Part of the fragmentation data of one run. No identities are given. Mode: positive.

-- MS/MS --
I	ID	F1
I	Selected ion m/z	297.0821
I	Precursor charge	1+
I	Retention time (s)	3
m/z (Th)	I(rel)
91.058	1656
225.046	992
266.999	2625
268.002	392
281.051	2352
282.056	1034
283.030	10000
284.031	2893
285.033	949

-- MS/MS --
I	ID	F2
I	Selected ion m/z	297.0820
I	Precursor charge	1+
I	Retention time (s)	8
m/z (Th)	I(rel)
91.059	2386
225.043	1599
267.004	2932
268.004	710
281.056	3335
282.058	914
283.002	713
283.036	10000
284.036	3125
285.034	1174

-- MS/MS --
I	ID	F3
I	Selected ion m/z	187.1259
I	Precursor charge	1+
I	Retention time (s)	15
m/z (Th)	I(rel)
83.050	487
83.087	1644
88.023	10000
95.087	1013
109.102	687
111.045	819
113.025	1184
141.092	545
167.058	1392
187.129	5522

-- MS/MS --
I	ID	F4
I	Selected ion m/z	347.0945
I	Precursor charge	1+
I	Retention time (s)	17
m/z (Th)	I(rel)
227.025	1401
229.005	4343
230.004	581
247.014	637
271.027	3767
272.033	561
273.028	416
287.058	10000
288.065	3369
289.061	695

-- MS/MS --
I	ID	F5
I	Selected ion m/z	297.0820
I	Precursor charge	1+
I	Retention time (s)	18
m/z (Th)	I(rel)
91.059	2474
225.047	1301
265.021	481
266.999	3584
268.005	1147
281.056	2913
282.056	876
283.030	10000
284.031	3362
285.030	1306

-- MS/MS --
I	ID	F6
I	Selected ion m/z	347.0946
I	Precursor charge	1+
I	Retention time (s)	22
m/z (Th)	I(rel)
227.025	734
229.002	3643
230.003	466
247.015	717
271.032	2659
272.032	688
287.059	10000
288.061	2571
289.061	479

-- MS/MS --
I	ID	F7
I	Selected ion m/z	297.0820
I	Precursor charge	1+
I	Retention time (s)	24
m/z (Th)	I(rel)
91.058	1768
225.044	958
265.024	594
267.004	2568
268.005	660
281.056	2279
282.056	676
283.030	10000
284.030	2583
285.032	886

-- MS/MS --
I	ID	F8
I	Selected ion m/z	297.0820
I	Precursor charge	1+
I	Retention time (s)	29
m/z (Th)	I(rel)
91.059	2429
225.047	1575
265.024	551
266.999	3269
268.004	723
281.056	2764
282.052	1037
283.030	10000
284.031	2888
285.029	1064

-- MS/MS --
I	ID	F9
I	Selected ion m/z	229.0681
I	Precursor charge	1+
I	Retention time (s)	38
m/z (Th)	I(rel)
84.960	7607
102.972	1302
158.120	1658
174.901	2612
192.911	8662
200.922	1617
210.921	5298
218.932	784
220.909	1744
229.068	10000

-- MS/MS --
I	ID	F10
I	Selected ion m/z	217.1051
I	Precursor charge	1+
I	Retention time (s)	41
m/z (Th)	I(rel)
84.961	723
87.045	795
111.046	1058
129.056	496
155.072	2122
173.081	2025
191.062	1580
194.944	9326
212.957	1066
217.105	10000

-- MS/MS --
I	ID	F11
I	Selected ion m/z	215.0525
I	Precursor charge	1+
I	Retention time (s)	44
m/z (Th)	I(rel)
84.960	3376
111.046	1830
155.071	2566
157.026	10000
158.930	2087
176.941	3643
189.007	6436
204.936	1984
207.018	6528
215.053	2896

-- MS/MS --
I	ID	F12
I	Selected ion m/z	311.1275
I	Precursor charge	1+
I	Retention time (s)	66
m/z (Th)	I(rel)
84.961	1681
188.060	903
198.044	1512
216.054	10000
217.058	788
234.065	2515

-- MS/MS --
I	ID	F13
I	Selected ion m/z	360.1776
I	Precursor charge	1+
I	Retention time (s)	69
m/z (Th)	I(rel)
94.887	474
102.093	10000
123.118	1095
163.078	615
186.146	678
232.931	787
260.116	834

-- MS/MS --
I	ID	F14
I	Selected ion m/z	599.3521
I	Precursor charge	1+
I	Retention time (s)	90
m/z (Th)	I(rel)
102.092	7944
128.108	378
243.912	318
246.823	374
270.132	336
300.742	374
302.199	670
460.866	359
485.358	10000
486.359	3755

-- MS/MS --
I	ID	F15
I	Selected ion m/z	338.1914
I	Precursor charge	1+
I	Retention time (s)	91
m/z (Th)	I(rel)
84.082	349
184.170	10000
185.176	1460
338.194	1635

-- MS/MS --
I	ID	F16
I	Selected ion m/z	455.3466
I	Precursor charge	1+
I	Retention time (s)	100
m/z (Th)	I(rel)
102.092	9644
138.140	580
302.051	720
356.832	734
455.348	10000

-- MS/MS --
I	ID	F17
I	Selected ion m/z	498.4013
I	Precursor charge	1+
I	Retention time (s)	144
m/z (Th)	I(rel)
84.082	573
102.093	1326
114.093	1439
209.165	2389
322.249	2617
435.333	4929
436.345	1466
453.343	10000
454.345	3396
455.359	1064

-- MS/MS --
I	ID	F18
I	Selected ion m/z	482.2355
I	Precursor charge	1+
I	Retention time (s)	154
m/z (Th)	I(rel)
84.082	642
102.092	7305
103.096	563
128.107	3606
155.034	545
184.172	758
299.043	488
299.073	8525
300.077	1576
482.235	10000

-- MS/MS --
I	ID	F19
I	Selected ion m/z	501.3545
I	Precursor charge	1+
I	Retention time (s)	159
m/z (Th)	I(rel)
81.071	542
84.082	468
102.092	10000
103.096	712
123.118	961
184.172	421
200.165	1407
501.354	7231

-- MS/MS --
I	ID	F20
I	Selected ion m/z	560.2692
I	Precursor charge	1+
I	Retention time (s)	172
m/z (Th)	I(rel)
81.071	1246
84.082	347
102.092	2030
123.119	2620
145.050	1997
159.068	1243
202.107	10000
203.114	1155
360.170	939
560.272	3057

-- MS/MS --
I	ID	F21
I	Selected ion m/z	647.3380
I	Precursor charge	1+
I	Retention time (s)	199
m/z (Th)	I(rel)
84.082	1750
123.119	4932
159.068	2347
202.111	3958
216.127	10000
258.134	2384
260.118	2629
276.144	3855
433.218	2267
647.339	8320

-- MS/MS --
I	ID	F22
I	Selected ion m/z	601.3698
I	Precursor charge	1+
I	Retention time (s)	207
m/z (Th)	I(rel)
81.071	372
84.082	776
102.092	10000
103.096	641
123.119	1443
128.109	716
145.050	379
200.168	748
202.110	312
601.370	5854

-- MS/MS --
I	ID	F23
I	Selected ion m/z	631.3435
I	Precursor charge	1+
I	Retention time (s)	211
m/z (Th)	I(rel)
81.071	1016
95.051	680
102.093	902
123.117	4902
159.067	1078
202.107	5400
216.123	10000
217.129	768
417.232	2039
631.345	5703

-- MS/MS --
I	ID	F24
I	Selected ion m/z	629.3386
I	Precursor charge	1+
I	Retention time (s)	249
m/z (Th)	I(rel)
81.071	657
102.093	1719
123.117	4458
145.051	1008
202.107	10000
203.057	763
203.114	1498
260.117	4180
413.183	804
629.344	2839

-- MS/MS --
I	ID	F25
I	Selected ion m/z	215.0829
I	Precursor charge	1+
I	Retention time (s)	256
m/z (Th)	I(rel)
84.961	581
91.056	457
95.051	2471
95.087	582
159.021	10000
160.024	709
173.063	546
173.081	650
176.941	599
182.069	628

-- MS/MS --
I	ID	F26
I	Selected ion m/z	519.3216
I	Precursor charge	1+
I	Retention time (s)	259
m/z (Th)	I(rel)
81.071	455
84.082	559
102.092	10000
123.119	1561
133.066	1334
136.053	754
202.109	380
299.067	1094
483.351	445
519.320	4182

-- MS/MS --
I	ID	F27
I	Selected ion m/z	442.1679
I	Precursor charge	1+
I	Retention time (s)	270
m/z (Th)	I(rel)
123.043	996
123.119	1449
133.066	749
156.102	4282
241.032	10000
273.058	8521
274.064	645
395.166	2507
410.149	590
442.167	3352

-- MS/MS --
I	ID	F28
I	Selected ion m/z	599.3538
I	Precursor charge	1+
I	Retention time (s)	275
m/z (Th)	I(rel)
81.071	798
102.093	1047
123.117	3052
173.081	2076
202.111	1409
230.139	10000
231.145	1462
324.222	493
371.218	2094
599.353	4365

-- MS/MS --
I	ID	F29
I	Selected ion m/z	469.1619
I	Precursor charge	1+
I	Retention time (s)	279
m/z (Th)	I(rel)
123.118	2880
133.066	10000
141.894	1606
224.836	1443
253.077	1422
277.179	1678
334.740	1805

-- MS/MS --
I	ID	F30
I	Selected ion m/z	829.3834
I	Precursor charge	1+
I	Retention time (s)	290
m/z (Th)	I(rel)
81.035	618
223.150	493
260.902	528
433.995	616
437.199	594
613.293	1776
744.123	740
829.381	10000

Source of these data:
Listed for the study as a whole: Homo sapiens, environmental samples
Instrument: Orbitrap (Q-Exactive)
Study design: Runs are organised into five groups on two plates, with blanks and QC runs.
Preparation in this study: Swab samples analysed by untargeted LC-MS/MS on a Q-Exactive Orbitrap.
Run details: material: swab
